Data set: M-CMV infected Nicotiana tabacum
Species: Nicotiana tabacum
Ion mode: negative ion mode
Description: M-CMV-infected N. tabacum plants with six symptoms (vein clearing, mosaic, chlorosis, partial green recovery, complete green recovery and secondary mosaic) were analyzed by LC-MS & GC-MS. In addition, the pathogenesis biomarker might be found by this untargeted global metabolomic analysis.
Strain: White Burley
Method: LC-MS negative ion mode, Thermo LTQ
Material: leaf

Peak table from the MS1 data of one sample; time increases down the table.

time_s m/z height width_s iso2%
42 388.9 2.3e3 7 -
42 514.1 2.1e3 4 -
42 419.0 1.9e3 5 -
42 485.1 1.7e3 4 -
42 427.0 1.7e3 5 -
42 442.0 1.6e3 7 -
42 507.1 1.6e3 3 -
42 174.2 1.6e3 6 -
42 476.0 1.6e3 3 -
42 592.1 1.5e3 4 -
42 663.0 1.2e3 3 -
42 528.0 1.1e3 3 -
42 321.0 3.2e3 6 -
42 627.7 1.7e3 7 -
42 194.1 1.7e3 11 -
42 306.0 1.6e3 3 -
42 536.9 1.5e3 6 -
42 490.4 1.4e3 4 -
42 672.3 1.3e3 3 -
43 128.1 4.2e3 2 -
43 175.0 3.6e3 10 -
43 360.2 3.6e3 3 -
43 228.2 2.8e3 6 -
43 257.0 2.7e3 5 -
43 315.0 2.2e3 7 -
43 504.1 1.7e3 3 -
43 497.0 1.7e3 4 -
43 463.8 1.6e3 3 -
43 436.0 1.4e3 4 -
43 566.9 1.2e3 3 -
43 569.0 1.2e3 4 -
43 516.8 1.2e3 2 -
43 625.7 1.1e3 1 -
43 593.0 1.1e3 6 -
43 569.7 1.1e3 3 -
43 241.1 3.2e3 11 -
43 154.2 2.6e3 4 -
43 378.9 2.3e3 2 -
43 159.1 2.2e3 12 -
43 205.0 2.2e3 14 -
43 345.0 2.0e3 4 -
43 358.0 1.9e3 6 -
43 197.1 1.9e3 9 -
43 304.0 1.8e3 3 -
43 274.1 1.7e3 5 -
43 316.9 1.7e3 5 -
43 422.1 1.5e3 4 -
43 445.7 1.4e3 5 -
43 532.1 1.4e3 4 -
43 340.0 1.4e3 7 -
43 446.7 1.1e3 4 -
43 501.1 1.0e3 5 -
44 256.2 2.9e3 9 -
44 356.9 2.8e3 6 -
44 398.0 1.9e3 9 -
44 478.9 1.7e3 5 -
44 381.0 1.7e3 2 -
44 474.5 1.1e3 4 -
44 383.9 1.1e3 5 -
44 462.7 1.1e3 6 -
44 483.0 1.1e3 5 -
44 429.9 1.0e3 5 -
44 508.5 8.7e2 5 -
44 459.9 7.7e2 5 -
44 444.7 7.6e2 5 -
44 458.1 7.4e2 6 -
44 98.4 4.2e3 2 -
44 398.8 3.4e3 4 -
44 212.1 2.5e3 8 -
44 362.9 2.4e3 5 -
44 377.2 2.1e3 4 -
44 258.2 1.8e3 5 -
44 491.3 1.7e3 6 -
44 420.9 1.6e3 5 -
44 558.8 1.6e3 2 -
44 485.9 1.6e3 4 -
44 273.0 1.5e3 7 -
44 376.2 1.5e3 8 -
44 538.0 1.4e3 4 -
44 456.0 1.3e3 4 -
44 294.9 1.3e3 6 -
44 465.7 1.1e3 3 -
44 557.9 1.0e3 3 -
44 445.0 1.0e3 3 -
44 312.0 9.6e2 7 -
44 708.8 9.2e2 5 -
44 539.0 8.5e2 4 -
44 216.1 8.4e2 6 -
44 677.7 7.3e2 4 -
44 575.8 7.1e2 4 -
44 596.5 6.7e2 3 -
45 300.8 2.5e3 8 -
45 439.1 2.2e3 4 -
45 492.9 2.2e3 3 -
45 297.0 2.1e3 6 -
45 353.1 2.1e3 5 -
45 477.0 2.0e3 3 -
45 302.9 1.6e3 5 -
45 290.1 1.4e3 5 -
45 414.0 1.4e3 5 -
